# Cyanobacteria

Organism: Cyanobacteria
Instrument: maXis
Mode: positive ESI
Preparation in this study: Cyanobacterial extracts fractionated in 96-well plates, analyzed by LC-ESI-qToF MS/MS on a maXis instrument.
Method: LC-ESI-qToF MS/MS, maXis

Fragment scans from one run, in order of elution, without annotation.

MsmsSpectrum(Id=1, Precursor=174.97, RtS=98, peak_list=[
    (97.99, 24),
    (99.49, 16),
    (107.00, 58),
    (108.49, 17),
    (116.00, 100),
    (116.51, 13),
    (137.00, 17),
    (138.50, 9),
    (146.01, 36),
    (156.97, 10)
])

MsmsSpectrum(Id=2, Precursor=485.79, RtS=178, peak_list=[
    (227.20, 26),
    (359.91, 27),
    (366.26, 27),
    (412.28, 46),
    (413.26, 100),
    (414.28, 28),
    (430.29, 29),
    (431.28, 24),
    (466.31, 27),
    (470.29, 41)
])

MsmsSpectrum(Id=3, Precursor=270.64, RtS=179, peak_list=[
    (195.10, 16),
    (220.09, 11),
    (221.63, 11),
    (230.64, 11),
    (243.63, 39),
    (244.14, 16),
    (252.64, 100),
    (253.14, 50),
    (261.64, 96),
    (262.14, 24)
])

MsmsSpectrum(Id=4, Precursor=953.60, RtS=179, peak_list=[
    (347.15, 7),
    (488.30, 100),
    (489.30, 35),
    (489.37, 7),
    (490.31, 18),
    (491.31, 7),
    (550.18, 8),
    (741.64, 8),
    (861.90, 8),
    (953.61, 27)
])

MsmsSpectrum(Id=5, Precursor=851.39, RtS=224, peak_list=[
    (368.98, 8),
    (406.15, 7),
    (437.19, 100),
    (438.20, 61),
    (439.20, 11),
    (440.22, 8),
    (634.24, 8),
    (693.40, 8),
    (699.75, 7),
    (719.74, 7)
])

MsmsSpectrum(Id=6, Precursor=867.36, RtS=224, peak_list=[
    (328.23, 7),
    (392.88, 7),
    (413.26, 6),
    (435.35, 6),
    (437.20, 18),
    (453.17, 100),
    (454.17, 49),
    (456.17, 8),
    (636.78, 8),
    (754.00, 7)
])

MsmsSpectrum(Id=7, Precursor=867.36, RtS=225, peak_list=[
    (325.15, 6),
    (437.20, 6),
    (438.20, 5),
    (453.17, 100),
    (454.17, 18),
    (455.17, 18),
    (456.17, 6),
    (469.55, 6),
    (765.68, 6),
    (867.57, 6)
])

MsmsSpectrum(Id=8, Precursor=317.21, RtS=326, peak_list=[
    (80.04, 9),
    (129.04, 7),
    (162.97, 12),
    (240.98, 10),
    (272.89, 7),
    (290.93, 10),
    (294.84, 8),
    (298.07, 8),
    (303.56, 7),
    (317.21, 100)
])

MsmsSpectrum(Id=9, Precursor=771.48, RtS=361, peak_list=[
    (149.07, 8),
    (155.07, 6),
    (301.17, 6),
    (494.83, 7),
    (645.71, 7),
    (664.24, 7),
    (667.84, 10),
    (706.91, 6),
    (732.11, 7),
    (771.49, 100)
])

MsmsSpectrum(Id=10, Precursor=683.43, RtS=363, peak_list=[
    (158.96, 5),
    (385.89, 5),
    (433.92, 6),
    (574.26, 5),
    (581.23, 5),
    (592.94, 5),
    (606.90, 5),
    (627.23, 5),
    (666.76, 5),
    (683.43, 100)
])

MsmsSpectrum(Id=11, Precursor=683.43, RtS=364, peak_list=[
    (199.09, 3),
    (277.06, 3),
    (303.15, 3),
    (315.16, 4),
    (409.23, 4),
    (567.27, 3),
    (678.03, 3),
    (680.37, 4),
    (683.43, 100),
    (683.54, 3)
])

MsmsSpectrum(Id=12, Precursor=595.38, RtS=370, peak_list=[
    (71.11, 3),
    (165.08, 3),
    (215.09, 3),
    (265.94, 2),
    (395.89, 3),
    (426.94, 3),
    (435.20, 3),
    (485.83, 2),
    (509.27, 4),
    (595.38, 100)
])

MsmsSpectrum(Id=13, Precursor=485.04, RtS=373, peak_list=[
    (177.12, 7),
    (188.05, 15),
    (207.00, 8),
    (447.07, 100),
    (448.07, 27),
    (449.06, 48),
    (450.07, 19),
    (451.06, 11),
    (483.04, 46),
    (485.04, 38)
])

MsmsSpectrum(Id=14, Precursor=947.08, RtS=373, peak_list=[
    (447.07, 78),
    (448.07, 24),
    (449.06, 54),
    (450.07, 11),
    (451.06, 16),
    (483.04, 87),
    (484.05, 27),
    (485.04, 100),
    (486.04, 26),
    (487.04, 35)
])

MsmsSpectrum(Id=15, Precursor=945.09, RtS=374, peak_list=[
    (447.07, 90),
    (448.07, 20),
    (449.07, 61),
    (450.07, 13),
    (451.06, 11),
    (483.04, 100),
    (484.05, 23),
    (485.04, 96),
    (486.04, 23),
    (487.04, 30)
])

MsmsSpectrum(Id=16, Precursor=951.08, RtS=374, peak_list=[
    (447.07, 36),
    (448.07, 20),
    (449.07, 64),
    (450.07, 24),
    (451.06, 26),
    (483.04, 30),
    (485.04, 100),
    (486.04, 42),
    (487.04, 80),
    (488.04, 21)
])

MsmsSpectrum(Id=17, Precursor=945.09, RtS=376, peak_list=[
    (447.07, 60),
    (448.07, 18),
    (449.07, 57),
    (450.07, 19),
    (451.06, 11),
    (483.04, 77),
    (484.05, 31),
    (485.04, 100),
    (486.05, 25),
    (487.04, 26)
])

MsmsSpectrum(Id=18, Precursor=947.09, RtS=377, peak_list=[
    (447.07, 76),
    (448.07, 23),
    (449.07, 81),
    (450.07, 19),
    (451.06, 29),
    (483.04, 76),
    (484.04, 42),
    (485.04, 100),
    (486.04, 32),
    (487.04, 37)
])

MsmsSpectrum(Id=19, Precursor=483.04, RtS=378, peak_list=[
    (179.00, 11),
    (181.01, 11),
    (188.05, 13),
    (206.99, 13),
    (404.96, 12),
    (447.07, 100),
    (448.06, 18),
    (448.13, 12),
    (449.06, 59),
    (483.04, 27)
])

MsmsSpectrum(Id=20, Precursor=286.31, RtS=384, peak_list=[
    (121.04, 11),
    (179.92, 11),
    (214.55, 11),
    (230.93, 15),
    (236.52, 13),
    (243.20, 11),
    (247.08, 10),
    (284.17, 12),
    (284.33, 11),
    (286.31, 100)
])

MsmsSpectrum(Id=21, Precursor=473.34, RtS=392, peak_list=[
    (131.09, 8),
    (217.19, 8),
    (355.35, 11),
    (374.19, 9),
    (390.94, 10),
    (396.48, 8),
    (410.83, 8),
    (423.98, 8),
    (473.28, 16),
    (473.34, 100)
])

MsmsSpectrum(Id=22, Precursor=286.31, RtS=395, peak_list=[
    (113.06, 7),
    (127.08, 7),
    (187.10, 7),
    (220.94, 8),
    (239.47, 6),
    (244.44, 8),
    (256.98, 7),
    (284.30, 7),
    (284.33, 16),
    (286.31, 100)
])

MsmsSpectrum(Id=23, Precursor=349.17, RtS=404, peak_list=[
    (147.23, 6),
    (147.44, 8),
    (165.81, 7),
    (203.07, 7),
    (235.13, 12),
    (250.12, 9),
    (269.94, 7),
    (346.29, 8),
    (349.18, 100),
    (349.28, 8)
])

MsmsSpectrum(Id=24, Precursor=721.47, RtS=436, peak_list=[
    (212.96, 9),
    (226.95, 31),
    (280.49, 10),
    (383.17, 10),
    (392.31, 14),
    (393.31, 16),
    (616.27, 10),
    (639.23, 10),
    (676.77, 10),
    (721.47, 100)
])

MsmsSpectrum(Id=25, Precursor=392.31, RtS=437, peak_list=[
    (220.17, 20),
    (221.17, 21),
    (236.17, 11),
    (250.18, 28),
    (290.21, 9),
    (291.22, 8),
    (374.30, 17),
    (375.30, 10),
    (390.28, 14),
    (392.31, 100)
])

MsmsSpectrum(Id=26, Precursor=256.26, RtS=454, peak_list=[
    (48.46, 4),
    (130.13, 5),
    (149.13, 4),
    (158.15, 5),
    (185.93, 4),
    (196.64, 4),
    (201.18, 4),
    (231.62, 5),
    (232.03, 5),
    (256.26, 100)
])

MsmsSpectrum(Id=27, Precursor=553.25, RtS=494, peak_list=[
    (115.96, 6),
    (220.80, 7),
    (342.22, 7),
    (399.83, 6),
    (406.01, 7),
    (428.79, 6),
    (467.82, 6),
    (486.89, 10),
    (499.94, 7),
    (553.26, 100)
])

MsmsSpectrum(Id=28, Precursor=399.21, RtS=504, peak_list=[
    (115.08, 10),
    (123.12, 7),
    (210.10, 7),
    (262.92, 7),
    (288.92, 7),
    (310.94, 7),
    (368.15, 8),
    (392.70, 7),
    (399.21, 100),
    (399.30, 7)
])

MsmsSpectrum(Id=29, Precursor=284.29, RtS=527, peak_list=[
    (54.30, 3),
    (65.62, 5),
    (72.12, 4),
    (102.35, 4),
    (115.05, 4),
    (199.04, 4),
    (241.16, 4),
    (259.65, 3),
    (262.64, 4),
    (284.29, 100)
])

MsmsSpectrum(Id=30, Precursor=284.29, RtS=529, peak_list=[
    (102.88, 4),
    (105.06, 4),
    (114.36, 4),
    (182.21, 4),
    (203.97, 4),
    (228.23, 4),
    (257.23, 6),
    (260.26, 5),
    (262.15, 4),
    (284.29, 100)
])

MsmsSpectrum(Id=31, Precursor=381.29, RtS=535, peak_list=[
    (107.97, 7),
    (226.95, 6),
    (295.19, 7),
    (307.29, 6),
    (313.23, 7),
    (314.21, 6),
    (332.89, 6),
    (338.34, 6),
    (339.19, 6),
    (381.30, 100)
])

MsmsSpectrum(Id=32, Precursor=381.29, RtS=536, peak_list=[
    (183.14, 3),
    (197.01, 3),
    (212.53, 4),
    (245.15, 3),
    (296.56, 3),
    (314.85, 3),
    (327.49, 4),
    (378.30, 4),
    (378.79, 3),
    (381.30, 100)
])

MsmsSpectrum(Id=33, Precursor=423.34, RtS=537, peak_list=[
    (131.42, 6),
    (214.92, 7),
    (288.92, 13),
    (313.20, 8),
    (363.26, 8),
    (391.18, 8),
    (421.12, 9),
    (423.21, 8),
    (423.34, 100),
    (423.40, 7)
])

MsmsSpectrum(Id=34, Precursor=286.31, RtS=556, peak_list=[
    (101.84, 10),
    (172.84, 9),
    (220.93, 10),
    (244.23, 8),
    (262.28, 8),
    (266.89, 8),
    (284.33, 12),
    (284.79, 8),
    (286.31, 100),
    (286.34, 13)
])

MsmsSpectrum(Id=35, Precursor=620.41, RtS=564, peak_list=[
    (133.08, 8),
    (207.13, 8),
    (226.95, 8),
    (310.92, 8),
    (327.06, 9),
    (424.98, 9),
    (617.42, 12),
    (618.43, 19),
    (620.13, 8),
    (620.41, 100)
])

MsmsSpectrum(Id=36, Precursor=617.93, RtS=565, peak_list=[
    (75.43, 74),
    (216.90, 86),
    (221.64, 72),
    (235.14, 74),
    (262.92, 81),
    (341.36, 74),
    (397.29, 82),
    (480.89, 100),
    (610.91, 79),
    (617.94, 72)
])

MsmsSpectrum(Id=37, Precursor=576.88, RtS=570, peak_list=[
    (180.99, 13),
    (349.20, 17),
    (369.09, 13),
    (437.88, 12),
    (444.86, 18),
    (499.76, 16),
    (512.08, 13),
    (573.84, 14),
    (574.66, 13),
    (576.89, 100)
])

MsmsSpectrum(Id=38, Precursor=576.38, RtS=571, peak_list=[
    (188.10, 6),
    (220.94, 5),
    (238.90, 8),
    (442.87, 7),
    (465.32, 9),
    (529.51, 5),
    (573.36, 7),
    (574.54, 6),
    (576.38, 100),
    (576.46, 6)
])

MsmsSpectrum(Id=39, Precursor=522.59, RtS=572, peak_list=[
    (252.88, 6),
    (320.86, 7),
    (388.86, 6),
    (410.68, 7),
    (463.29, 6),
    (489.33, 6),
    (494.23, 5),
    (519.35, 6),
    (520.24, 6),
    (522.60, 100)
])

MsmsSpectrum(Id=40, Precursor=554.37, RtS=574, peak_list=[
    (199.09, 7),
    (402.30, 7),
    (439.82, 7),
    (516.20, 6),
    (518.34, 7),
    (543.89, 7),
    (550.76, 8),
    (551.34, 6),
    (551.90, 6),
    (554.37, 100)
])

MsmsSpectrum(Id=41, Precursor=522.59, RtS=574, peak_list=[
    (163.25, 8),
    (270.31, 9),
    (293.05, 8),
    (364.59, 8),
    (384.32, 7),
    (455.88, 7),
    (503.34, 9),
    (520.42, 8),
    (522.60, 100),
    (522.67, 10)
])

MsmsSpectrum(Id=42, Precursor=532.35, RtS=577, peak_list=[
    (159.07, 5),
    (175.09, 4),
    (235.13, 4),
    (236.15, 5),
    (326.91, 6),
    (499.36, 5),
    (521.38, 9),
    (529.37, 11),
    (530.39, 8),
    (532.36, 100)
])

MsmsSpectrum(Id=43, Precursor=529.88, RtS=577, peak_list=[
    (188.60, 100),
    (210.12, 88),
    (226.95, 71),
    (249.11, 69),
    (391.25, 83),
    (395.72, 100),
    (498.31, 76),
    (521.37, 98),
    (521.40, 100),
    (521.87, 93)
])

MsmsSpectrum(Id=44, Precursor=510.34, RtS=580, peak_list=[
    (133.09, 7),
    (253.29, 8),
    (255.28, 7),
    (373.21, 7),
    (493.71, 7),
    (507.34, 9),
    (508.58, 24),
    (510.34, 100),
    (510.56, 11),
    (510.59, 10)
])

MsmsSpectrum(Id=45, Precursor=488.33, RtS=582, peak_list=[
    (216.92, 16),
    (265.16, 11),
    (352.90, 11),
    (362.21, 12),
    (371.88, 12),
    (474.90, 12),
    (485.30, 12),
    (485.34, 24),
    (487.96, 11),
    (488.33, 100)
])

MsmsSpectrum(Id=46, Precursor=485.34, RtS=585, peak_list=[
    (187.09, 71),
    (198.94, 77),
    (214.17, 71),
    (226.25, 77),
    (232.13, 84),
    (362.92, 89),
    (397.85, 73),
    (454.30, 98),
    (477.84, 100),
    (485.34, 96)
])

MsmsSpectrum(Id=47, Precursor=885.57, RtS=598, peak_list=[
    (410.47, 6),
    (413.26, 41),
    (414.27, 9),
    (494.56, 8),
    (495.30, 100),
    (496.31, 33),
    (497.30, 9),
    (814.78, 7),
    (882.58, 10),
    (885.57, 11)
])

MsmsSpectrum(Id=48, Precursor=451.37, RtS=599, peak_list=[
    (174.93, 7),
    (182.67, 11),
    (190.98, 9),
    (334.35, 8),
    (371.17, 8),
    (372.00, 8),
    (408.86, 8),
    (413.27, 42),
    (445.19, 8),
    (451.37, 100)
])

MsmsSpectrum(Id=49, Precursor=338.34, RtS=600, peak_list=[
    (111.08, 14),
    (160.54, 8),
    (189.40, 8),
    (254.29, 9),
    (268.21, 9),
    (301.83, 9),
    (303.30, 8),
    (321.32, 17),
    (322.32, 10),
    (338.34, 100)
])

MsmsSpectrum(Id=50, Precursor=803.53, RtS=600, peak_list=[
    (189.02, 7),
    (226.95, 9),
    (294.94, 9),
    (301.14, 9),
    (401.81, 7),
    (413.26, 100),
    (414.27, 24),
    (415.27, 12),
    (430.90, 7),
    (733.54, 7)
])

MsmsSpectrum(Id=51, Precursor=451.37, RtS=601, peak_list=[
    (158.97, 6),
    (216.92, 8),
    (263.13, 6),
    (317.92, 6),
    (381.30, 7),
    (382.89, 8),
    (409.19, 6),
    (413.26, 12),
    (414.26, 6),
    (451.37, 100)
])

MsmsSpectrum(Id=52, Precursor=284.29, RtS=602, peak_list=[
    (97.10, 2),
    (116.56, 2),
    (136.53, 2),
    (226.71, 1),
    (243.13, 1),
    (278.72, 2),
    (282.27, 2),
    (282.65, 2),
    (284.30, 100),
    (284.41, 2)
])

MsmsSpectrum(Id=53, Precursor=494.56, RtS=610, peak_list=[
    (105.68, 8),
    (226.95, 50),
    (242.28, 8),
    (288.93, 10),
    (293.17, 9),
    (362.92, 13),
    (424.91, 10),
    (491.33, 9),
    (492.44, 10),
    (494.56, 100)
])

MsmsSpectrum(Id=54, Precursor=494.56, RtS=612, peak_list=[
    (226.95, 30),
    (226.98, 9),
    (274.15, 11),
    (288.92, 13),
    (292.97, 9),
    (306.28, 13),
    (463.28, 9),
    (492.27, 10),
    (492.33, 9),
    (494.57, 100)
])

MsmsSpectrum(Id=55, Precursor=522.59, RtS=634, peak_list=[
    (184.89, 6),
    (270.32, 5),
    (271.32, 3),
    (320.86, 4),
    (321.87, 3),
    (388.85, 5),
    (473.91, 3),
    (519.81, 3),
    (520.59, 6),
    (522.60, 100)
])

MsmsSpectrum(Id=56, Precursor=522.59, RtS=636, peak_list=[
    (119.13, 3),
    (144.93, 3),
    (184.89, 5),
    (226.95, 4),
    (252.88, 5),
    (269.31, 3),
    (320.87, 7),
    (388.85, 4),
    (390.74, 3),
    (522.60, 100)
])

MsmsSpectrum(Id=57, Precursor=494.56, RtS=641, peak_list=[
    (87.35, 6),
    (176.08, 5),
    (226.95, 43),
    (270.31, 6),
    (288.93, 5),
    (294.94, 7),
    (311.29, 8),
    (362.93, 7),
    (424.89, 6),
    (494.57, 100)
])

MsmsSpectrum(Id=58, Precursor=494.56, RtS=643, peak_list=[
    (158.96, 11),
    (158.99, 7),
    (180.22, 7),
    (226.95, 22),
    (270.31, 11),
    (292.94, 7),
    (362.93, 23),
    (382.32, 7),
    (469.79, 6),
    (494.57, 100)
])

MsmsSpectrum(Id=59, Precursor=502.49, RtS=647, peak_list=[
    (160.97, 8),
    (184.89, 13),
    (226.95, 11),
    (228.97, 9),
    (235.15, 9),
    (253.88, 9),
    (321.87, 8),
    (476.48, 8),
    (500.52, 15),
    (502.49, 100)
])

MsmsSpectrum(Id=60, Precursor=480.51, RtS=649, peak_list=[
    (62.19, 6),
    (158.97, 5),
    (169.58, 5),
    (175.99, 6),
    (256.27, 9),
    (257.27, 5),
    (441.30, 5),
    (459.34, 6),
    (477.30, 5),
    (480.51, 100)
])

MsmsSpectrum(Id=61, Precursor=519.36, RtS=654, peak_list=[
    (226.95, 50),
    (252.86, 33),
    (270.30, 39),
    (281.01, 41),
    (516.35, 40),
    (516.52, 100),
    (517.36, 48),
    (517.51, 54),
    (517.86, 41),
    (519.37, 94)
])

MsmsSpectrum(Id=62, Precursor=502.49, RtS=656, peak_list=[
    (180.09, 5),
    (184.89, 12),
    (226.95, 11),
    (320.86, 7),
    (388.85, 8),
    (499.36, 6),
    (500.52, 8),
    (502.35, 5),
    (502.50, 100),
    (502.88, 5)
])

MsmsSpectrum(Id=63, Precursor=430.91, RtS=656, peak_list=[
    (66.91, 9),
    (81.01, 9),
    (158.96, 10),
    (184.89, 14),
    (207.81, 11),
    (226.95, 100),
    (227.03, 11),
    (227.96, 13),
    (362.92, 11),
    (429.27, 10)
])

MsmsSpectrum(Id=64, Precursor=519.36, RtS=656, peak_list=[
    (215.03, 31),
    (242.91, 32),
    (270.32, 41),
    (378.11, 36),
    (430.32, 32),
    (499.41, 32),
    (516.51, 71),
    (517.40, 34),
    (517.54, 51),
    (519.36, 100)
])

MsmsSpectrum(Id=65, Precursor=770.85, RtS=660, peak_list=[
    (158.96, 32),
    (200.95, 12),
    (226.95, 100),
    (294.94, 16),
    (362.92, 23),
    (430.91, 53),
    (498.89, 29),
    (566.88, 20),
    (702.86, 15),
    (770.86, 18)
])

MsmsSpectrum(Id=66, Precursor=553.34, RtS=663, peak_list=[
    (224.48, 8),
    (224.68, 9),
    (226.95, 10),
    (270.28, 8),
    (401.66, 8),
    (441.21, 14),
    (497.28, 100),
    (498.28, 48),
    (499.28, 8),
    (553.39, 7)
])

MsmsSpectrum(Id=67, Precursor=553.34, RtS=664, peak_list=[
    (216.92, 8),
    (352.91, 8),
    (441.22, 14),
    (442.22, 11),
    (497.28, 100),
    (498.28, 54),
    (499.29, 17),
    (550.62, 11),
    (551.63, 8),
    (553.38, 9)
])

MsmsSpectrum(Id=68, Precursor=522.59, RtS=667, peak_list=[
    (184.89, 5),
    (226.95, 3),
    (252.87, 4),
    (270.32, 5),
    (386.98, 3),
    (388.85, 5),
    (480.51, 3),
    (520.57, 6),
    (522.46, 2),
    (522.60, 100)
])

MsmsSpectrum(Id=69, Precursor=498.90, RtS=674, peak_list=[
    (158.96, 17),
    (184.89, 7),
    (226.95, 100),
    (227.96, 12),
    (318.87, 6),
    (362.92, 29),
    (363.93, 6),
    (495.56, 17),
    (496.32, 8),
    (496.53, 8)
])

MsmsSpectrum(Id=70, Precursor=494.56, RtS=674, peak_list=[
    (84.73, 9),
    (126.69, 10),
    (189.60, 9),
    (226.95, 33),
    (242.25, 13),
    (362.92, 19),
    (387.14, 10),
    (492.64, 11),
    (494.29, 11),
    (494.56, 100)
])

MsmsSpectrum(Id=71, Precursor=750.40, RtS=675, peak_list=[
    (226.95, 29),
    (320.87, 14),
    (362.93, 18),
    (693.34, 19),
    (709.38, 100),
    (710.39, 28),
    (711.39, 30),
    (712.38, 24),
    (746.85, 23),
    (747.85, 22)
])

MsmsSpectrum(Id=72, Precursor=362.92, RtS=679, peak_list=[
    (90.98, 10),
    (103.48, 11),
    (158.96, 100),
    (183.84, 9),
    (226.21, 9),
    (226.95, 92),
    (227.95, 9),
    (361.15, 11),
    (362.68, 9),
    (362.71, 11)
])

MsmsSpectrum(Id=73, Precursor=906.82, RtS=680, peak_list=[
    (158.96, 15),
    (226.95, 100),
    (228.96, 14),
    (362.93, 22),
    (430.92, 17),
    (498.91, 29),
    (566.89, 9),
    (634.87, 17),
    (702.87, 10),
    (770.85, 15)
])

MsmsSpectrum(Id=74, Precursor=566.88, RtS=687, peak_list=[
    (50.53, 8),
    (111.41, 8),
    (158.96, 25),
    (226.86, 8),
    (226.95, 100),
    (294.94, 19),
    (362.93, 55),
    (430.91, 29),
    (443.04, 9),
    (566.62, 12)
])

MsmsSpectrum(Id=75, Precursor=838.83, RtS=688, peak_list=[
    (226.95, 100),
    (291.19, 17),
    (362.93, 26),
    (430.91, 11),
    (498.91, 10),
    (566.88, 32),
    (585.44, 18),
    (634.87, 21),
    (702.86, 23),
    (770.86, 15)
])

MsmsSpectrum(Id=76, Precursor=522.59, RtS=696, peak_list=[
    (102.10, 4),
    (184.62, 4),
    (217.93, 3),
    (268.31, 4),
    (282.32, 4),
    (330.86, 5),
    (388.85, 5),
    (391.87, 4),
    (520.55, 9),
    (522.60, 100)
])

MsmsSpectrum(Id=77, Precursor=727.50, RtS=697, peak_list=[
    (226.95, 3),
    (320.87, 2),
    (430.91, 2),
    (561.86, 2),
    (685.44, 100),
    (686.44, 40),
    (687.44, 10),
    (688.46, 2),
    (727.44, 2),
    (727.49, 5)
])

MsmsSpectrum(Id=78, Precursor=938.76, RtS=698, peak_list=[
    (158.96, 14),
    (226.95, 100),
    (362.93, 40),
    (430.91, 23),
    (442.89, 9),
    (498.90, 11),
    (567.88, 11),
    (568.88, 10),
    (635.86, 11),
    (802.78, 12)
])

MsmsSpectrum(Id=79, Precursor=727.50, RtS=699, peak_list=[
    (226.95, 6),
    (320.86, 3),
    (685.44, 100),
    (685.57, 3),
    (686.44, 46),
    (687.44, 10),
    (688.65, 3),
    (689.44, 3),
    (727.52, 6),
    (727.75, 3)
])

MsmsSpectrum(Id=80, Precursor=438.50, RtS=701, peak_list=[
    (120.25, 6),
    (215.26, 7),
    (242.28, 5),
    (245.08, 5),
    (250.16, 6),
    (352.00, 5),
    (365.16, 5),
    (371.16, 13),
    (438.50, 100),
    (438.56, 6)
])

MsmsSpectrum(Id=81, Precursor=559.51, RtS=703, peak_list=[
    (158.96, 16),
    (162.90, 8),
    (184.89, 8),
    (250.51, 8),
    (337.01, 9),
    (421.81, 9),
    (422.89, 9),
    (556.71, 8),
    (559.38, 46),
    (559.52, 100)
])

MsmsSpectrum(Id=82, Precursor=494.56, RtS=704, peak_list=[
    (130.63, 10),
    (158.96, 14),
    (226.95, 58),
    (294.95, 8),
    (318.82, 8),
    (357.16, 14),
    (362.92, 15),
    (453.73, 8),
    (487.32, 8),
    (494.57, 100)
])

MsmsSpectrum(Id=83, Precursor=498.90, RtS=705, peak_list=[
    (158.97, 10),
    (219.65, 5),
    (226.95, 100),
    (228.96, 7),
    (242.29, 5),
    (362.93, 26),
    (430.92, 5),
    (478.51, 5),
    (495.58, 14),
    (496.83, 7)
])

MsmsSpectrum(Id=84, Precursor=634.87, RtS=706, peak_list=[
    (158.96, 41),
    (226.95, 100),
    (294.94, 12),
    (301.01, 8),
    (362.93, 79),
    (430.91, 75),
    (498.90, 23),
    (591.47, 7),
    (631.46, 13),
    (634.88, 9)
])

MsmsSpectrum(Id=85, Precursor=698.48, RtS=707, peak_list=[
    (158.96, 16),
    (218.92, 16),
    (226.95, 100),
    (362.92, 31),
    (430.92, 71),
    (489.91, 13),
    (498.90, 19),
    (566.89, 28),
    (634.87, 16),
    (698.49, 18)
])

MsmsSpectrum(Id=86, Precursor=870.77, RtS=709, peak_list=[
    (116.44, 13),
    (158.96, 18),
    (226.95, 100),
    (294.94, 13),
    (362.93, 19),
    (430.91, 25),
    (566.89, 33),
    (634.88, 19),
    (702.86, 19),
    (868.70, 16)
])

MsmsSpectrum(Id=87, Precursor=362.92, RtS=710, peak_list=[
    (135.67, 8),
    (158.96, 60),
    (226.92, 8),
    (226.95, 100),
    (320.22, 8),
    (360.23, 16),
    (361.24, 15),
    (363.13, 9),
    (363.17, 9),
    (363.24, 12)
])

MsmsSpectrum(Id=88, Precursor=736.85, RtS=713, peak_list=[
    (158.97, 11),
    (226.95, 100),
    (296.94, 19),
    (362.93, 35),
    (430.92, 45),
    (500.90, 11),
    (601.91, 11),
    (634.88, 16),
    (693.81, 11),
    (702.86, 12)
])

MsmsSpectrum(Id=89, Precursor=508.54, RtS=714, peak_list=[
    (144.14, 3),
    (152.15, 4),
    (256.26, 5),
    (257.27, 3),
    (284.30, 5),
    (285.30, 5),
    (343.08, 4),
    (384.31, 3),
    (437.30, 3),
    (508.55, 100)
])

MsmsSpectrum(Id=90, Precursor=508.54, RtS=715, peak_list=[
    (138.26, 3),
    (256.26, 13),
    (257.27, 4),
    (284.29, 5),
    (326.35, 3),
    (334.82, 3),
    (385.06, 3),
    (492.54, 3),
    (506.52, 3),
    (508.55, 100)
])

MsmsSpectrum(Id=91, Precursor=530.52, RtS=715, peak_list=[
    (59.35, 9),
    (136.32, 8),
    (158.96, 14),
    (226.95, 44),
    (256.96, 14),
    (362.93, 8),
    (381.60, 10),
    (459.67, 8),
    (530.42, 8),
    (530.53, 100)
])

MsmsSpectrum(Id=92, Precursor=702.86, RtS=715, peak_list=[
    (158.96, 33),
    (226.95, 100),
    (294.94, 8),
    (362.93, 17),
    (363.93, 13),
    (430.92, 58),
    (498.90, 26),
    (566.89, 24),
    (634.88, 9),
    (699.48, 11)
])

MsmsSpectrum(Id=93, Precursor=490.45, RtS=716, peak_list=[
    (158.97, 8),
    (216.92, 17),
    (226.95, 18),
    (263.12, 8),
    (270.32, 8),
    (294.94, 9),
    (326.12, 8),
    (488.33, 11),
    (488.82, 9),
    (490.46, 100)
])

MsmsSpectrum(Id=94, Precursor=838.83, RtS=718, peak_list=[
    (158.96, 17),
    (226.95, 100),
    (291.19, 15),
    (362.92, 37),
    (430.91, 33),
    (498.90, 15),
    (566.88, 23),
    (585.44, 15),
    (634.87, 21),
    (702.86, 22)
])

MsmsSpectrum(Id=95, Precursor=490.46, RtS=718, peak_list=[
    (158.97, 8),
    (190.65, 9),
    (216.92, 7),
    (226.97, 8),
    (227.95, 8),
    (263.12, 7),
    (363.79, 7),
    (488.33, 8),
    (488.48, 9),
    (490.46, 100)
])

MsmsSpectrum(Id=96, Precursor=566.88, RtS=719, peak_list=[
    (90.98, 19),
    (158.77, 12),
    (158.96, 77),
    (226.95, 91),
    (294.93, 37),
    (313.34, 12),
    (362.92, 100),
    (363.93, 13),
    (430.91, 63),
    (566.61, 18)
])

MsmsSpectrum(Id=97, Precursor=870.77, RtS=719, peak_list=[
    (158.96, 27),
    (176.24, 12),
    (200.95, 18),
    (226.95, 100),
    (294.94, 19),
    (362.92, 17),
    (430.91, 30),
    (498.89, 19),
    (566.89, 39),
    (867.57, 16)
])

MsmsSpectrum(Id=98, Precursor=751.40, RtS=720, peak_list=[
    (158.96, 16),
    (226.95, 39),
    (430.92, 11),
    (566.89, 13),
    (694.35, 11),
    (709.38, 100),
    (710.38, 46),
    (711.37, 39),
    (712.37, 23),
    (748.85, 13)
])

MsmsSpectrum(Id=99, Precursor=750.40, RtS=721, peak_list=[
    (226.95, 15),
    (447.89, 7),
    (693.35, 10),
    (695.34, 6),
    (709.38, 100),
    (710.38, 55),
    (711.38, 61),
    (712.39, 19),
    (746.86, 12),
    (747.89, 7)
])

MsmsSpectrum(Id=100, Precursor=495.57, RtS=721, peak_list=[
    (77.30, 7),
    (108.89, 6),
    (158.96, 28),
    (219.67, 7),
    (226.95, 100),
    (270.31, 6),
    (362.93, 19),
    (381.30, 7),
    (430.91, 11),
    (495.57, 39)
])
